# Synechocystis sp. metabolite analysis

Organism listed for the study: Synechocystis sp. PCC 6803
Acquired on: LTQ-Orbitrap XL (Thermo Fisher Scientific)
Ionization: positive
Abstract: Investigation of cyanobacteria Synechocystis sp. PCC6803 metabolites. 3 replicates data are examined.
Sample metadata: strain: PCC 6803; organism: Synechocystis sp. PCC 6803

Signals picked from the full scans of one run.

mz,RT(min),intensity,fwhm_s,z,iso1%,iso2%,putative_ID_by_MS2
1361.2611,1.00,1.6e6,284,1,50,11,
1362.7647,1.00,3.9e5,56,-,-,-,
541.6151,1.00,2.6e5,9,-,-,-,
1361.7623,3.05,1.3e6,159,-,-,-,
1709.9696,3.05,6.4e5,56,1,123,61,
235.1803,5.03,1.5e8,10,1,15,1,
810.4149,5.03,1.4e8,10,2,88,-,
609.2804,5.03,1.0e8,10,1,34,6,Reserpine; C33H40N2O9 [M+H]+
821.4053,5.03,2.3e7,8,2,101,-,
376.0379,5.03,2.2e7,8,1,15,104,
540.6122,5.03,1.7e7,10,3,75,-,
553.2610,5.03,8.4e6,10,3,74,-,
380.0320,5.03,7.5e6,8,1,15,9,
350.1167,5.03,5.2e6,10,-,-,-,
415.4481,5.03,4.6e6,10,-,-,-,
415.1973,5.03,4.4e6,10,2,26,-,
843.4538,5.03,4.3e6,10,1,58,-,
547.9357,5.03,3.3e6,8,3,103,-,
1619.8222,5.03,2.9e6,8,1,90,42,
607.2648,5.03,2.6e6,10,1,29,13,
411.2032,5.03,2.0e6,10,2,38,-,
1114.5518,5.03,1.8e6,10,-,-,-,
1080.2175,5.03,1.8e6,8,3,201,-,
625.2755,5.03,1.6e6,10,-,-,-,
586.6350,5.03,1.6e6,10,3,109,-,
411.4538,5.03,1.5e6,8,-,-,-,
236.1776,5.03,1.0e6,10,-,-,-,
534.9360,5.03,6.4e5,16,-,-,-,
579.2696,5.03,6.3e5,10,-,-,-,
641.2707,5.03,6.0e5,10,-,-,-,
879.4489,5.03,5.1e5,8,-,-,-,
874.4442,5.03,4.9e5,10,2,59,-,
202.6040,5.03,4.4e5,10,-,-,-,
845.9331,5.03,4.4e5,16,2,100,-,
202.7293,5.03,4.0e5,8,-,-,-,
152.3203,5.03,3.4e5,10,-,-,-,
535.2680,5.03,3.0e5,10,-,-,-,
198.7886,5.03,2.9e5,10,-,-,-,
1255.5341,5.03,2.9e5,10,1,63,-,
307.9907,5.03,2.8e5,18,-,-,-,
838.9247,5.03,2.7e5,10,-,-,-,
1118.7229,5.12,1.0e6,99,-,-,-,
810.5394,5.12,3.8e5,14,3,105,-,
174.1277,5.17,1.7e6,9,1,11,-,
171.1492,5.17,1.5e6,67,-,-,-,
1146.7539,5.17,1.2e6,12,1,65,26,
170.0964,5.17,8.3e5,48,1,10,-,
817.5127,5.17,5.0e5,12,1,46,-,
271.1878,5.17,3.0e5,102,1,16,-,
163.1328,5.17,2.4e5,34,-,-,-,
633.3845,5.22,3.1e5,16,-,-,-,
539.2883,5.22,3.1e5,19,1,27,-,
441.3209,5.22,2.4e5,25,-,-,-,
485.2872,5.28,4.5e6,10,-,-,-,
1101.6960,5.28,3.9e6,22,1,68,22,C60H93N8O11+
467.2766,5.28,1.8e6,10,-,-,-,
331.2840,5.28,1.7e6,10,-,-,-,
493.3369,5.28,1.4e6,10,-,-,-,
313.2735,5.28,1.1e6,16,1,19,-,
475.3264,5.28,1.1e6,13,1,25,-,
865.5079,5.28,1.1e6,13,-,-,-,
591.4982,5.28,9.8e5,10,-,-,-,
863.4921,5.28,6.4e5,16,1,51,-,
589.4825,5.28,6.0e5,10,-,-,-,
557.2989,5.28,5.6e5,13,-,-,-,
831.4999,5.28,5.5e5,13,-,-,-,
867.5242,5.28,5.0e5,13,-,-,-,
687.5517,5.28,4.7e5,10,-,-,-,
261.1443,5.28,3.9e5,13,-,-,-,
767.5308,5.28,3.3e5,13,1,52,-,
765.5151,5.28,3.2e5,13,1,55,-,
794.5175,5.28,3.1e5,13,-,-,-,
605.4775,5.28,2.9e5,13,-,-,-,
276.1076,5.34,1.1e6,13,-,-,-,
899.5135,5.34,6.3e5,10,1,46,-,
510.3634,5.34,5.3e5,13,1,27,-,
932.6308,5.34,5.2e5,10,-,-,-,
963.5896,5.34,5.0e5,13,1,45,-,
965.6072,5.34,3.6e5,10,1,54,-,
980.6156,5.34,3.3e5,10,-,-,-,
343.3033,5.34,3.1e5,10,-,-,-,
515.3187,5.34,3.1e5,13,-,-,-,
884.5217,5.34,3.0e5,10,-,-,-,
964.6208,5.34,3.0e5,10,-,-,-,
795.4746,5.34,2.7e5,10,-,-,-,
1119.7262,5.39,7.6e5,96,-,-,-,
981.6011,5.39,3.1e5,21,1,71,-,
816.4410,5.39,2.8e5,9,-,-,-,
795.4376,5.39,2.5e5,9,-,-,-,
800.4642,5.44,3.6e5,9,-,-,-,
901.2462,5.44,3.6e5,15,3,172,-,
228.2685,5.44,3.0e5,19,-,-,-,
336.1664,5.44,3.0e5,9,-,-,-,
394.3790,5.49,9.2e5,12,1,23,-,
1084.5755,5.49,9.1e5,32,1,54,15,
214.2528,5.49,4.6e5,15,1,15,-,
998.6263,5.49,3.3e5,20,1,50,-,
249.2059,5.49,2.9e5,161,-,-,-,
270.2790,5.49,2.6e5,17,1,16,-,
190.0710,5.59,9.0e6,11,1,8,-,
573.3034,5.59,2.6e6,17,1,25,4,
172.0604,5.59,1.2e6,11,-,-,-,
555.2926,5.59,1.1e6,17,1,27,-,
595.2860,5.59,4.3e5,17,1,28,-,
264.2321,5.59,3.2e5,14,1,15,-,
288.1553,5.64,2.5e5,14,-,-,-,
590.3299,5.68,2.7e5,17,1,19,-,
397.2079,5.73,6.2e5,14,1,18,-,
424.3894,5.73,3.3e5,17,1,23,-,
401.2896,5.83,2.7e5,18,1,22,-,
832.4359,5.88,5.3e5,12,1,41,8,
475.3263,5.88,4.9e5,22,1,24,-,
222.0621,5.93,3.4e5,13,-,-,-,
399.3578,5.93,3.2e5,16,1,21,-,
672.4164,5.98,8.4e6,19,1,34,7,
655.3899,5.98,5.0e6,22,1,35,7,
677.3718,5.98,3.4e6,19,1,30,7,
493.3370,5.98,2.2e6,16,1,27,3,
1326.7995,5.98,1.5e6,14,1,69,28,
331.2841,5.98,1.4e6,16,1,19,-,
243.0974,5.98,1.4e6,16,1,11,-,
637.3793,5.98,1.1e6,25,1,35,-,
1137.6064,5.98,7.2e5,19,2,110,-,
1309.7733,5.98,7.2e5,16,1,71,29,
897.4805,5.98,5.8e5,14,1,45,-,
347.1718,5.98,5.8e5,22,2,36,-,
1331.7550,5.98,5.5e5,16,1,73,23,
1142.6076,5.98,3.9e5,16,1,52,16,
802.5678,5.98,3.4e5,22,1,48,13,
1263.6638,5.98,3.3e5,19,1,76,31,
700.4477,5.98,3.0e5,19,1,29,-,
632.3397,5.98,2.5e5,16,1,25,-,
195.0876,6.04,2.8e5,549,-,-,-,
339.1831,6.04,2.8e5,28,2,41,-,
360.3107,6.10,9.1e5,19,1,21,-,
995.9625,6.15,7.8e5,28,3,179,-,
1156.5871,6.15,4.8e5,34,1,59,23,
274.1396,6.15,4.1e5,16,1,9,-,
670.4008,6.20,3.5e5,15,1,36,-,
588.3675,6.20,3.2e5,21,1,30,-,
192.0516,6.29,9.6e5,12,-,-,-,
1114.5762,6.29,2.8e5,18,1,58,14,
560.3362,6.34,2.0e6,20,1,30,4,
182.1903,6.39,3.7e5,15,1,12,-,
171.1492,6.59,1.8e6,27,-,-,-,
266.0692,6.59,3.5e5,21,1,9,-,
284.0797,6.59,3.3e5,18,1,9,-,
618.3782,6.69,1.3e6,16,1,32,6,
263.1237,6.69,4.4e5,15,1,9,-,
171.0513,6.79,6.4e5,16,-,-,-,
706.4371,6.79,3.2e5,19,1,37,9,
208.1001,6.79,2.9e5,13,-,-,-,
886.5008,6.85,3.6e5,16,1,40,9,
1092.6248,6.96,1.7e6,29,1,58,18,
1090.6095,6.96,1.1e6,36,1,62,-,
171.1492,7.01,2.5e6,25,-,-,-,
199.1805,7.06,2.8e5,82,-,-,-,
296.1352,7.11,3.7e5,16,1,13,-,
1106.6043,7.22,7.6e5,39,1,60,17,
175.0899,7.22,2.8e5,196,-,-,-,
171.1492,7.28,2.8e6,42,1,10,-,
187.1263,7.28,5.4e5,61,1,10,-,
294.1183,7.38,1.2e6,16,1,13,-,
310.2124,7.44,2.4e5,16,-,-,-,
298.0967,7.50,1.4e6,16,1,12,4,
187.1264,7.61,4.8e5,15,-,-,-,
401.1140,7.65,3.2e5,19,1,16,6,
245.0767,7.76,1.2e7,15,1,11,1,
183.0420,7.81,3.0e5,18,2,13,-,
553.2610,7.86,2.4e5,167,3,75,-,
384.1148,8.10,4.8e5,15,1,13,-,
1124.6162,8.10,4.5e5,53,1,54,18,
247.0924,8.15,2.5e5,15,-,-,-,
1119.7263,8.25,4.4e5,157,-,-,-,
194.0672,8.30,7.4e5,21,-,-,-,
300.0746,8.35,2.3e6,15,1,9,4,
282.0641,8.35,1.0e6,12,1,8,5,
322.0565,8.35,2.4e5,15,1,8,-,
479.1870,8.50,2.7e5,18,1,20,-,
938.4892,8.79,3.1e5,18,1,49,12,
192.0516,8.84,2.3e6,86,-,-,-,
194.0672,8.84,1.2e6,41,1,7,-,
1118.7229,8.84,6.3e5,157,-,-,-,
708.5408,8.99,6.2e6,23,1,46,11,
924.4734,8.99,2.8e5,21,1,48,11,
171.1492,9.04,7.6e5,24,-,-,-,
434.1954,9.14,7.3e5,18,1,18,4,
541.2805,9.23,5.8e5,159,1,3,-,
192.0516,9.29,2.3e6,44,-,-,-,
540.6122,9.29,1.4e6,268,-,-,-,
194.0672,9.44,1.1e6,69,-,-,-,
171.1492,9.54,8.7e5,54,-,-,-,
1252.6625,9.59,3.8e5,45,1,74,-,
1254.6781,9.63,6.7e5,32,1,64,22,
791.2877,9.63,3.4e5,17,1,30,8,
252.1090,9.68,2.4e6,17,1,9,-,
166.0862,9.78,1.1e7,14,1,10,-,
205.0971,9.78,3.1e6,18,1,12,-,
152.0567,9.78,1.2e6,18,1,4,-,
188.0706,9.78,5.3e5,14,1,9,-,
268.1040,9.82,2.0e6,15,1,10,-,
192.1594,9.82,8.8e5,27,1,7,-,
275.1600,9.82,3.4e5,18,1,13,-,
540.9464,10.03,1.2e6,264,1,3,-,
235.0925,10.03,2.4e5,16,-,-,-,
1268.6573,10.19,2.9e5,58,-,-,-,
281.1494,10.33,6.6e5,18,1,12,-,
218.1023,10.33,6.2e5,28,1,7,-,
268.1085,10.44,1.8e6,20,1,11,75,
268.0984,10.44,1.4e6,10,-,-,-,
215.1879,10.44,6.3e5,22,2,26,-,
268.1036,10.46,2.0e8,14,1,11,1,
269.1021,10.46,3.3e6,16,-,-,-,
268.0948,10.49,1.3e6,9,1,8,-,
268.0903,10.49,5.9e5,13,1,17,-,
268.0847,10.49,5.3e5,13,-,-,-,
268.1258,10.49,4.1e5,13,-,-,-,
268.1199,10.49,3.7e5,19,1,19,-,
1139.6517,10.49,2.4e5,90,1,78,-,
810.4148,10.52,1.1e7,297,2,86,-,
955.3991,10.52,3.5e5,16,1,40,14,
940.4835,10.52,2.9e5,15,2,93,-,
295.1287,10.56,4.3e6,15,1,15,1,
261.1444,10.59,2.6e7,29,1,12,1,C11H21N2O5+
812.4190,10.62,3.8e5,293,-,-,-,
222.0972,10.68,4.9e5,16,1,7,-,
204.0866,10.68,2.6e5,16,-,-,-,
544.2361,10.91,4.4e5,12,1,18,-,
152.0566,10.95,4.6e6,17,1,3,-,
293.1164,10.95,2.5e5,15,1,12,-,
150.0583,10.99,1.3e6,7,-,-,-,
220.1179,10.99,6.3e5,17,1,7,-,
306.0807,10.99,3.5e5,20,1,10,-,
284.0987,11.03,4.1e7,15,1,11,1,
152.0566,11.03,4.9e6,13,1,3,-,
567.1905,11.03,2.1e6,12,1,22,3,
285.0966,11.03,7.2e5,15,-,-,-,
951.9607,11.03,3.8e5,15,2,98,-,
150.0583,11.08,2.9e6,8,1,5,-,
192.0516,11.26,1.4e6,51,-,-,-,
180.0516,11.26,3.1e5,107,-,-,-,
222.0972,11.26,2.6e5,18,-,-,-,
204.0866,11.31,2.5e5,19,1,6,-,
1136.3071,11.37,1.2e6,25,3,175,-,
168.9896,11.37,5.0e5,85,1,4,-,
162.0761,11.42,1.1e6,19,1,11,-,
1703.9564,11.42,7.5e5,28,2,201,-,
1146.7539,11.42,2.5e5,63,1,73,-,
497.1976,11.48,1.0e6,19,1,22,3,
171.1492,11.48,7.4e5,60,-,-,-,
1119.7263,11.48,3.4e5,106,1,33,-,
165.0546,11.74,9.2e5,12,1,9,-,
182.0811,11.79,1.4e7,17,1,9,1,C9H12NO3+
279.1008,11.79,9.4e6,17,1,11,5,
610.2181,11.83,2.6e5,19,1,33,-,
247.1287,11.87,2.3e7,16,1,11,1,
192.0516,11.97,1.1e6,41,-,-,-,
200.0587,11.97,6.7e5,17,1,4,3,
173.1397,12.01,4.4e5,18,1,7,-,
354.0787,12.12,1.5e6,18,1,11,8,
185.0669,12.12,1.4e6,16,1,5,-,
167.0563,12.12,4.1e5,18,-,-,-,
217.1546,12.12,3.3e5,18,1,9,-,
171.1492,12.17,6.9e5,49,-,-,-,
872.9221,12.17,3.7e5,16,2,86,-,
231.1702,12.22,3.2e5,19,-,-,-,
167.5440,12.28,3.7e5,22,-,-,-,
255.1073,12.33,5.0e6,19,1,9,1,
277.0892,12.33,5.4e5,19,1,12,-,
509.2075,12.33,5.0e5,16,1,19,-,
274.0807,12.33,3.8e5,16,2,19,-,
1141.6388,12.39,2.3e6,22,3,196,-,
1711.9537,12.39,1.3e6,22,2,193,-,
856.7313,12.44,3.5e5,22,2,65,-,
856.9820,12.44,3.3e5,19,1,8,-,
390.1369,12.44,3.2e5,13,-,-,-,
311.1236,12.49,1.3e6,16,1,16,-,
368.1550,12.49,1.2e6,16,1,16,-,
222.0972,12.49,4.6e5,16,-,-,-,
924.9458,12.60,1.8e6,14,2,96,-,
597.2170,12.60,3.8e5,10,-,-,-,
1826.9871,12.60,2.9e5,12,1,62,-,
1827.4882,12.60,2.7e5,12,-,-,-,
1217.9929,12.60,2.4e5,16,3,204,-,
1294.6813,12.60,2.4e5,19,3,146,-,
345.1324,12.63,2.1e6,14,1,12,-,
838.3427,12.63,1.1e6,32,1,45,-,
1039.9783,12.63,8.7e5,32,2,63,-,
230.0632,12.63,8.2e5,9,-,-,-,
574.1944,12.63,7.5e5,11,-,-,-,
1155.0099,12.63,3.5e5,11,-,-,-,
803.2567,12.63,3.0e5,11,-,-,-,
333.1324,12.63,2.6e5,19,-,-,-,
478.1044,12.63,2.5e5,26,-,-,-,
230.0796,12.67,3.3e5,26,-,-,-,
935.7822,12.67,3.2e5,21,-,-,-,
233.0682,12.67,2.8e5,19,-,-,-,
592.6356,12.67,2.5e5,21,-,-,-,
707.1665,12.67,2.5e5,21,-,-,-,
230.0741,12.70,1.1e6,24,-,-,-,
459.1449,12.70,5.8e5,19,-,-,-,
459.1138,12.70,4.5e5,10,-,-,-,
230.0583,12.70,3.5e5,19,-,-,-,
1031.7864,12.73,3.0e6,12,2,73,-,
1146.8191,12.73,2.2e6,14,1,65,13,
1604.4419,12.73,2.1e6,14,1,128,77,
1375.8813,12.73,1.7e6,10,1,78,26,
811.2376,12.73,1.2e6,19,2,61,-,
1604.9430,12.73,1.1e6,12,2,254,-,
917.7569,12.73,1.0e6,14,1,45,-,
926.2701,12.73,8.0e5,19,2,87,-,
1833.5033,12.73,6.1e5,14,1,157,-,
928.2467,12.73,5.8e5,16,2,62,-,
696.7065,12.73,5.4e5,19,2,61,-,
1718.9722,12.73,5.3e5,10,2,160,-,
1681.7965,12.73,5.0e5,8,-,-,-,
1605.1091,12.73,4.8e5,10,1,84,-,
1376.7136,12.73,4.2e5,10,-,-,-,
1458.4101,12.73,4.1e5,10,-,-,-,
1458.0765,12.73,4.0e5,10,1,74,67,
1758.4832,12.73,4.0e5,8,-,-,-,
1681.4628,12.73,4.0e5,8,1,103,-,
1375.7141,12.73,3.8e5,8,3,165,-,
1452.0679,12.73,3.7e5,8,3,138,-,
1604.7756,12.73,3.3e5,8,1,149,-,
1299.0260,12.73,3.1e5,8,3,123,-,
1535.0975,12.73,3.1e5,10,-,-,-,
1687.8050,12.73,3.0e5,10,-,-,-,
1949.0358,12.73,3.0e5,10,2,134,-,
1501.3988,12.73,2.8e5,14,2,182,-,
1687.4717,12.73,2.8e5,8,-,-,-,
230.0690,12.77,1.0e8,24,1,6,5,
459.1310,12.77,6.8e7,19,1,13,9,
688.1931,12.77,2.8e7,19,1,22,12,
917.2554,12.77,1.8e7,19,1,34,15,
1146.3178,12.77,1.4e7,14,1,47,26,
1375.3799,12.77,6.8e6,14,1,69,34,
481.1130,12.77,5.6e6,21,1,12,8,
710.1750,12.77,4.0e6,23,1,17,10,
939.2373,12.77,3.3e6,23,1,29,14,
1260.8488,12.77,2.4e6,12,2,90,-,
1040.2998,12.77,1.8e6,16,1,55,18,
925.7686,12.77,1.7e6,16,1,40,13,
1489.9108,12.77,1.5e6,12,2,92,-,
1154.8310,12.77,1.4e6,14,2,77,-,
1040.8013,12.77,1.1e6,19,2,91,-,
275.1270,12.77,1.0e6,24,-,-,-,
1269.3619,12.77,1.0e6,17,2,82,-,
1157.3084,12.77,9.0e5,12,1,55,16,
1042.7777,12.77,8.4e5,16,2,84,-,
1498.4242,12.77,7.1e5,14,1,90,66,
1384.3957,12.77,6.6e5,14,2,102,-,
1271.8384,12.77,5.7e5,14,2,93,-,
1498.9252,12.77,5.7e5,14,2,112,-,
1157.8097,12.77,5.2e5,14,2,95,-,
504.1889,12.77,5.1e5,17,-,-,-,
1386.3667,12.77,4.8e5,14,2,99,-,
1834.0041,12.77,4.7e5,10,2,201,-,
152.8206,12.77,4.0e5,14,-,-,-,
1377.0472,12.77,3.9e5,12,-,-,-,
1612.9550,12.77,3.8e5,14,2,99,-,
1682.1291,12.77,3.7e5,8,-,-,-,
1457.7431,12.77,3.7e5,10,-,-,-,
1535.4314,12.77,3.5e5,8,-,-,-,
289.1062,12.77,3.4e5,21,-,-,-,
1528.4219,12.77,3.3e5,10,3,169,-,
1500.8956,12.77,3.3e5,12,-,-,-,
1610.7841,12.77,3.2e5,8,1,57,-,
1728.9874,12.77,3.1e5,14,-,-,-,
1727.4854,12.77,2.8e5,12,1,143,103,
1948.5353,12.77,2.8e5,10,1,144,-,
1759.1504,12.77,2.8e5,8,-,-,-,
1381.3909,12.77,2.7e5,8,3,174,-,
1843.0170,12.77,2.7e5,10,1,62,-,
1387.4007,12.77,2.7e5,12,-,-,-,
733.2510,12.77,2.6e5,19,-,-,-,
1387.7314,12.77,2.6e5,14,-,-,-,
230.0637,12.80,1.2e6,14,-,-,-,
459.1173,12.80,5.1e5,19,-,-,-,
1507.4385,12.80,2.9e5,16,2,125,-,
1168.2995,12.84,3.6e6,21,1,37,21,
934.2819,12.84,3.1e6,13,1,34,12,
1163.3443,12.84,2.5e6,21,1,53,24,
1392.4064,12.84,2.2e6,21,1,64,37,
1397.3607,12.84,1.0e6,21,1,68,41,
1048.8130,12.84,8.9e5,13,2,85,-,
934.7833,12.84,8.1e5,11,2,130,-,
1051.2909,12.84,7.9e5,21,2,66,-,
1621.4684,12.84,7.6e5,10,1,77,47,
230.0755,12.84,7.1e5,17,-,-,-,
231.0689,12.84,6.7e5,26,-,-,-,
1165.8214,12.84,5.8e5,21,2,98,-,
1280.3515,12.84,5.2e5,21,2,82,-,
1163.8456,12.84,5.0e5,13,1,58,-,
1277.8755,12.84,5.0e5,21,2,93,-,
1392.9080,12.84,3.5e5,19,1,65,-,
459.1480,12.84,3.3e5,17,-,-,-,
1506.9370,12.84,3.3e5,19,1,110,-,
1282.8293,12.84,2.5e5,19,2,99,-,
1624.9466,12.84,2.5e5,19,-,-,-,
